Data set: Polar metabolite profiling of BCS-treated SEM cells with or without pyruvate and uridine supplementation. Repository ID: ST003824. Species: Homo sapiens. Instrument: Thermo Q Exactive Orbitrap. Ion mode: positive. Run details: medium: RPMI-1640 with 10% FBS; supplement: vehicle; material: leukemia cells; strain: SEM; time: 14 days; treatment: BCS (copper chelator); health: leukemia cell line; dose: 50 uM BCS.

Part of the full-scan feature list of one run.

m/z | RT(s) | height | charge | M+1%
323.093 | 545 | 8.8e5 | - | -
338.340 | 545 | 6.3e5 | 1 | 19
141.018 | 547 | 9.0e6 | 1 | 6
129.018 | 547 | 5.3e6 | 1 | 8
237.005 | 547 | 1.3e6 | - | -
486.070 | 547 | 7.5e5 | - | -
177.039 | 548 | 3.8e7 | 1 | 7
361.055 | 548 | 1.3e7 | 1 | 15
110.027 | 548 | 5.5e6 | - | -
199.021 | 548 | 5.2e6 | 1 | 8
84.044 | 548 | 4.9e6 | 1 | 6
378.081 | 548 | 4.0e6 | 1 | 18
95.012 | 548 | 3.8e6 | 1 | 5
194.065 | 548 | 3.6e6 | 1 | 7
360.059 | 548 | 3.2e6 | - | -
255.016 | 548 | 1.2e6 | - | -
159.028 | 548 | 9.2e5 | - | -
373.035 | 548 | 8.8e5 | 1 | 17
113.023 | 548 | 7.1e5 | - | -
170.057 | 550 | 4.1e7 | 1 | 4
348.068 | 550 | 2.3e7 | 1 | 11
136.061 | 550 | 1.2e6 | - | -
72.080 | 550 | 7.2e5 | - | -
377.085 | 551 | 1.1e6 | - | -
146.092 | 553 | 5.9e5 | - | -
147.081 | 554 | 1.4e6 | - | -
130.049 | 556 | 2.9e8 | 1 | 6
171.076 | 556 | 4.9e6 | 1 | 10
101.071 | 556 | 4.4e6 | 1 | 3
148.073 | 556 | 2.0e6 | 1 | 5
147.076 | 557 | 2.5e8 | 1 | 6
84.044 | 557 | 1.4e7 | 1 | 4
131.047 | 557 | 1.1e6 | - | -
116.034 | 557 | 9.0e5 | - | -
664.112 | 559 | 9.8e6 | 1 | 22
332.560 | 559 | 1.3e6 | 2 | 29
123.055 | 559 | 8.3e5 | - | -
284.027 | 559 | 7.7e5 | 2 | 20
87.055 | 560 | 5.6e6 | 1 | 7
216.062 | 560 | 1.4e6 | - | -
848.123 | 560 | 6.9e5 | 1 | 37
134.057 | 562 | 8.7e5 | - | -
551.072 | 562 | 7.9e5 | 1 | 26
133.060 | 563 | 1.3e8 | 1 | 4
87.055 | 563 | 1.0e7 | 1 | 3
116.034 | 563 | 5.3e6 | 1 | 5
493.109 | 563 | 2.2e6 | 1 | 18
74.023 | 563 | 1.4e6 | - | -
88.039 | 563 | 1.2e6 | - | -
375.038 | 563 | 1.1e6 | 1 | 25
189.196 | 563 | 8.9e5 | 1 | 12
383.037 | 566 | 8.5e6 | 1 | 12
90.055 | 566 | 4.2e6 | 1 | 3
191.066 | 566 | 1.5e6 | 1 | 8
276.997 | 566 | 1.1e6 | - | -
265.111 | 566 | 7.3e5 | 1 | 18
104.070 | 567 | 7.3e6 | 1 | 6
334.088 | 567 | 5.9e6 | 1 | 12
382.040 | 567 | 2.2e6 | - | -
399.010 | 567 | 1.2e6 | 1 | 17
224.076 | 567 | 1.1e6 | 1 | 9
190.070 | 567 | 1.0e6 | - | -
263.073 | 567 | 7.0e5 | - | -
473.117 | 567 | 6.9e5 | 1 | 22
87.044 | 569 | 1.7e6 | 1 | 4
258.109 | 569 | 1.7e6 | - | -
166.070 | 569 | 8.4e5 | - | -
162.076 | 570 | 5.5e6 | 1 | 6
106.050 | 570 | 5.2e6 | 1 | 3
180.086 | 570 | 1.7e6 | 1 | 6
86.060 | 570 | 1.6e6 | - | -
110.057 | 570 | 9.3e5 | - | -
144.065 | 570 | 7.4e5 | - | -
84.044 | 573 | 4.9e6 | - | -
102.055 | 576 | 7.8e6 | 1 | 4
154.074 | 578 | 5.3e6 | - | -
252.107 | 578 | 2.1e6 | 1 | 11
355.066 | 578 | 1.8e6 | 1 | 12
74.096 | 578 | 1.7e6 | - | -
76.039 | 578 | 7.2e5 | - | -
130.049 | 579 | 8.7e7 | 1 | 5
171.076 | 579 | 1.8e6 | - | -
173.201 | 579 | 7.7e5 | 1 | 13
131.033 | 579 | 7.7e5 | - | -
148.060 | 581 | 1.7e8 | 1 | 6
84.044 | 581 | 1.1e7 | 1 | 4
216.062 | 581 | 2.3e6 | 1 | 5
136.063 | 581 | 1.6e6 | - | -
149.057 | 581 | 8.0e5 | - | -
238.044 | 581 | 6.9e5 | - | -
399.142 | 585 | 7.0e6 | 1 | 16
156.042 | 585 | 3.1e6 | 1 | 4
114.091 | 585 | 1.1e6 | - | -
130.159 | 585 | 6.4e5 | - | -
206.054 | 587 | 2.2e6 | 1 | 7
258.109 | 587 | 8.3e5 | - | -
184.086 | 587 | 6.1e5 | - | -
339.106 | 588 | 7.7e6 | 1 | 9
389.119 | 588 | 7.3e5 | - | -
367.137 | 590 | 4.0e7 | 1 | 11
131.117 | 590 | 1.8e6 | 1 | 8
124.999 | 590 | 1.7e6 | - | -
427.103 | 590 | 1.3e6 | 1 | 19
159.076 | 590 | 1.0e6 | - | -
184.073 | 591 | 3.6e8 | 1 | 5
185.070 | 591 | 1.3e6 | - | -
114.091 | 591 | 1.2e6 | - | -
176.103 | 591 | 1.2e6 | - | -
134.044 | 591 | 7.4e5 | - | -
139.055 | 593 | 8.8e5 | - | -
262.050 | 594 | 9.3e6 | - | -
131.118 | 594 | 2.1e6 | - | -
189.196 | 594 | 1.4e6 | 1 | 12
184.080 | 594 | 1.4e6 | - | -
98.984 | 594 | 9.4e5 | - | -
242.126 | 594 | 6.0e5 | - | -
688.127 | 596 | 3.1e6 | 1 | 30
74.096 | 596 | 1.6e6 | - | -
114.091 | 597 | 9.9e5 | 1 | 9
505.068 | 599 | 4.9e7 | 1 | 21
508.071 | 599 | 6.9e6 | 1 | 18
527.050 | 600 | 1.2e6 | 1 | 20
173.020 | 602 | 5.9e6 | 1 | 4
98.984 | 602 | 1.6e6 | - | -
195.002 | 605 | 8.9e5 | - | -
114.091 | 605 | 8.7e5 | - | -
477.078 | 605 | 8.7e5 | 1 | 23
250.091 | 606 | 8.7e5 | 1 | 12
136.061 | 606 | 6.0e5 | - | -
166.070 | 609 | 1.6e7 | 1 | 6
489.112 | 609 | 9.8e5 | 1 | 17
428.034 | 611 | 7.6e6 | 1 | 11
450.016 | 611 | 6.4e5 | 1 | 14
296.062 | 612 | 2.6e6 | 1 | 10
210.060 | 612 | 1.8e6 | 1 | 7
192.050 | 612 | 1.2e6 | 1 | 8
233.026 | 612 | 7.8e5 | 1 | 6
245.112 | 612 | 7.6e5 | 1 | 9
74.096 | 614 | 1.9e6 | - | -
136.061 | 614 | 9.0e5 | 1 | 6
130.050 | 615 | 2.1e6 | - | -
608.086 | 615 | 1.7e6 | 1 | 19
204.086 | 615 | 1.1e6 | 1 | 8
165.087 | 629 | 2.6e6 | - | -
231.097 | 629 | 1.0e6 | 1 | 9
321.091 | 629 | 6.7e5 | - | -
142.026 | 633 | 1.5e6 | 1 | 2
165.087 | 635 | 2.0e6 | - | -
156.076 | 635 | 9.3e5 | 1 | 7
263.123 | 640 | 4.2e6 | 1 | 11
203.052 | 643 | 5.0e6 | 1 | 6
244.078 | 643 | 1.3e6 | 1 | 8
212.095 | 644 | 6.2e6 | 1 | 7
447.065 | 653 | 6.7e5 | 1 | 14
231.010 | 659 | 1.2e6 | 1 | 8
210.060 | 661 | 7.1e5 | 1 | 7
226.055 | 661 | 6.0e5 | - | -
737.988 | 664 | 8.4e5 | 1 | 34
508.001 | 665 | 1.3e7 | 1 | 11
529.970 | 667 | 3.7e6 | 1 | 25
570.995 | 667 | 1.7e6 | 1 | 26
405.007 | 667 | 1.1e6 | 1 | 10
136.061 | 668 | 1.7e6 | 1 | 6
291.129 | 671 | 8.4e5 | 1 | 11
706.008 | 675 | 8.3e5 | 1 | 30
177.050 | 676 | 1.3e7 | 1 | 6
134.044 | 676 | 1.0e7 | 1 | 5
159.040 | 676 | 1.8e6 | 1 | 6
88.039 | 676 | 6.6e5 | - | -
199.032 | 678 | 9.5e6 | 1 | 6
375.073 | 678 | 7.9e5 | 1 | 11
215.006 | 678 | 6.8e5 | - | -
305.096 | 687 | 2.4e6 | 1 | 12
327.078 | 687 | 1.8e6 | 1 | 12
277.102 | 687 | 7.5e5 | 1 | 11
350.154 | 687 | 6.6e5 | 1 | 13
148.060 | 687 | 6.1e5 | - | -
242.641 | 696 | 8.3e5 | 2 | 23
484.974 | 725 | 8.8e5 | 1 | 11
444.029 | 727 | 8.4e5 | 1 | 12
502.001 | 727 | 6.3e5 | 1 | 12
306.092 | 751 | 8.4e6 | 1 | 10
328.073 | 751 | 6.2e6 | 1 | 11
263.086 | 751 | 1.8e6 | 1 | 10
633.155 | 751 | 1.6e6 | 1 | 23
344.047 | 751 | 1.2e6 | - | -
133.097 | 754 | 2.2e6 | 1 | 6
116.070 | 754 | 1.2e6 | 1 | 5
161.128 | 770 | 7.1e5 | 1 | 7
523.996 | 782 | 9.4e5 | 1 | 13
155.127 | 821 | 3.7e6 | - | -
137.103 | 821 | 1.8e6 | - | -
130.086 | 821 | 1.0e6 | 1 | 7
147.112 | 821 | 8.6e5 | 1 | 6
322.075 | 822 | 3.1e6 | 1 | 12
344.057 | 824 | 1.9e6 | 1 | 12
175.118 | 847 | 3.9e7 | 1 | 7
185.127 | 849 | 1.6e7 | - | -
184.123 | 849 | 7.4e5 | - | -
171.149 | 1062 | 8.7e5 | - | -
128.948 | 1065 | 9.8e5 | - | -
130.957 | 1067 | 1.2e6 | - | -
128.959 | 1070 | 8.8e5 | - | -
146.165 | 1070 | 8.0e5 | - | -
610.858 | 1073 | 7.1e5 | - | -
601.844 | 1073 | 6.1e5 | - | -
130.957 | 1074 | 1.9e6 | - | -
236.921 | 1074 | 1.3e6 | - | -
811.796 | 1074 | 7.1e5 | - | -
402.880 | 1075 | 1.1e7 | 1 | 7
212.935 | 1075 | 1.7e6 | - | -
541.819 | 1075 | 1.1e6 | - | -
749.792 | 1075 | 8.5e5 | - | -
603.817 | 1075 | 8.5e5 | - | -
802.777 | 1075 | 8.3e5 | - | -
667.788 | 1075 | 7.4e5 | - | -
583.807 | 1075 | 6.2e5 | - | -
948.756 | 1075 | 6.1e5 | 1 | 29
168.945 | 1077 | 3.4e7 | 1 | 1
658.769 | 1077 | 6.9e6 | 1 | 9
296.916 | 1077 | 6.5e6 | 1 | 4
614.804 | 1077 | 5.7e6 | 1 | 8
592.826 | 1077 | 5.6e6 | - | -
720.768 | 1077 | 3.4e6 | 1 | 11
252.927 | 1077 | 3.3e6 | - | -
632.841 | 1077 | 2.8e6 | 1 | 10
526.882 | 1077 | 2.7e6 | - | -
354.893 | 1077 | 2.6e6 | - | -
716.823 | 1077 | 2.1e6 | 1 | 14
742.752 | 1077 | 1.7e6 | - | -
358.890 | 1077 | 1.7e6 | - | -
954.675 | 1077 | 1.4e6 | - | -
800.804 | 1077 | 1.4e6 | 1 | 13
848.710 | 1077 | 1.0e6 | - | -
833.779 | 1077 | 9.1e5 | - | -
499.826 | 1077 | 8.9e5 | - | -
731.745 | 1077 | 8.8e5 | - | -
771.775 | 1077 | 8.6e5 | - | -
685.821 | 1077 | 8.3e5 | - | -
886.758 | 1077 | 7.4e5 | - | -
550.837 | 1077 | 7.3e5 | - | -
866.751 | 1077 | 7.1e5 | - | -
740.779 | 1077 | 7.0e5 | - | -
855.756 | 1077 | 6.5e5 | - | -
128.953 | 1078 | 2.9e8 | 1 | 1
234.917 | 1078 | 9.8e7 | 1 | 3
274.909 | 1078 | 9.1e7 | 1 | 2
340.880 | 1078 | 5.4e7 | 1 | 3
380.872 | 1078 | 3.6e7 | 1 | 4
446.844 | 1078 | 2.8e7 | 1 | 5
486.837 | 1078 | 1.7e7 | 1 | 5
552.810 | 1078 | 1.5e7 | 1 | 8
318.898 | 1078 | 1.4e7 | 1 | 5
424.862 | 1078 | 1.2e7 | 1 | 5
530.827 | 1078 | 6.7e6 | 1 | 8
592.800 | 1078 | 6.3e6 | 1 | 7
636.787 | 1078 | 6.3e6 | - | -
486.862 | 1078 | 5.4e6 | 1 | 9
570.843 | 1078 | 5.1e6 | 1 | 8
464.880 | 1078 | 5.0e6 | 1 | 6
676.802 | 1078 | 4.6e6 | 1 | 11
654.824 | 1078 | 4.5e6 | 1 | 12
420.865 | 1078 | 3.6e6 | 1 | 5
764.729 | 1078 | 3.1e6 | 1 | 9
804.751 | 1078 | 2.7e6 | 1 | 14
548.864 | 1078 | 2.5e6 | 1 | 11
698.758 | 1078 | 2.4e6 | 1 | 10
738.806 | 1078 | 2.4e6 | - | -
906.769 | 1078 | 2.3e6 | - | -
822.787 | 1078 | 2.2e6 | - | -
928.752 | 1078 | 2.1e6 | 1 | 15
605.789 | 1078 | 1.4e6 | - | -
884.785 | 1078 | 1.3e6 | 1 | 16
950.729 | 1078 | 1.2e6 | 1 | 16
707.804 | 1078 | 1.2e6 | - | -
625.781 | 1078 | 1.1e6 | 1 | 22
623.823 | 1078 | 1.1e6 | - | -
711.749 | 1078 | 1.1e6 | - | -
968.767 | 1078 | 1.0e6 | - | -
932.698 | 1078 | 1.0e6 | 1 | 16
780.794 | 1078 | 1.0e6 | 1 | 14
727.814 | 1078 | 9.5e5 | - | -
910.716 | 1078 | 8.2e5 | 1 | 23
769.802 | 1078 | 8.0e5 | - | -
643.833 | 1078 | 8.0e5 | - | -
939.744 | 1078 | 7.7e5 | 1 | 28
864.775 | 1078 | 7.5e5 | - | -
853.784 | 1078 | 6.9e5 | - | -
729.787 | 1078 | 6.7e5 | - | -
959.748 | 1078 | 6.7e5 | - | -
519.837 | 1078 | 6.5e5 | - | -
895.777 | 1078 | 6.1e5 | - | -
208.938 | 1080 | 8.2e6 | - | -
508.844 | 1080 | 6.6e6 | 1 | 6
314.901 | 1080 | 6.2e6 | - | -
698.785 | 1080 | 4.8e6 | 1 | 10
782.766 | 1080 | 2.7e6 | - | -
826.733 | 1080 | 1.8e6 | - | -
844.764 | 1080 | 1.6e6 | - | -
665.816 | 1080 | 1.2e6 | - | -
718.795 | 1080 | 1.1e6 | 1 | 18
581.834 | 1080 | 1.0e6 | - | -
875.766 | 1080 | 9.3e5 | 1 | 18
678.761 | 1080 | 9.2e5 | - | -
696.812 | 1080 | 9.2e5 | - | -
870.693 | 1080 | 9.1e5 | 1 | 12
561.824 | 1080 | 8.3e5 | - | -
656.797 | 1080 | 8.2e5 | - | -
694.840 | 1080 | 7.8e5 | - | -
897.750 | 1080 | 6.6e5 | - | -
813.768 | 1080 | 6.5e5 | 1 | 20
466.839 | 1080 | 5.9e5 | - | -
128.958 | 1081 | 2.1e6 | - | -
990.751 | 1081 | 1.4e6 | - | -
634.814 | 1081 | 1.1e6 | 1 | 14
128.947 | 1081 | 1.0e6 | - | -
687.794 | 1081 | 9.9e5 | - | -
128.961 | 1081 | 6.7e5 | - | -
709.777 | 1081 | 6.2e5 | - | -
128.957 | 1083 | 1.8e6 | - | -
760.783 | 1083 | 1.7e6 | 1 | 20
645.805 | 1083 | 8.7e5 | - | -
128.991 | 1083 | 8.0e5 | - | -
791.785 | 1084 | 1.0e6 | - | -
612.831 | 1084 | 8.6e5 | - | -
917.761 | 1084 | 8.1e5 | - | -
128.949 | 1092 | 8.2e5 | - | -
118.086 | 1093 | 1.6e6 | 1 | 6
144.927 | 1093 | 1.2e6 | - | -
356.854 | 1100 | 1.3e6 | 1 | 4
396.846 | 1100 | 9.1e5 | - | -
462.818 | 1100 | 6.4e5 | - | -
250.891 | 1102 | 3.9e6 | 1 | 3
290.883 | 1102 | 2.7e6 | 1 | 3
184.919 | 1104 | 2.0e6 | - | -
144.927 | 1105 | 1.7e7 | 1 | 1
160.901 | 1105 | 1.0e7 | - | -
162.899 | 1105 | 1.4e6 | - | -
306.857 | 1105 | 1.2e6 | 1 | 2
266.865 | 1107 | 2.1e6 | 1 | 2
78.955 | 1108 | 1.9e6 | - | -
200.893 | 1108 | 1.3e6 | - | -
322.830 | 1108 | 7.2e5 | - | -
160.901 | 1110 | 1.3e7 | 1 | 1
282.838 | 1110 | 1.4e6 | 1 | 2
216.867 | 1113 | 8.8e5 | - | -
94.929 | 1114 | 4.2e6 | - | -
298.812 | 1114 | 1.2e6 | - | -
74.096 | 1114 | 1.2e6 | - | -
176.875 | 1116 | 9.9e6 | 1 | 1
314.786 | 1117 | 6.4e5 | - | -
96.927 | 1117 | 6.1e5 | - | -
94.929 | 1119 | 4.0e6 | - | -
144.927 | 1142 | 1.4e6 | - | -
128.953 | 1153 | 1.1e6 | - | -
212.095 | 1195 | 1.4e6 | 1 | 7
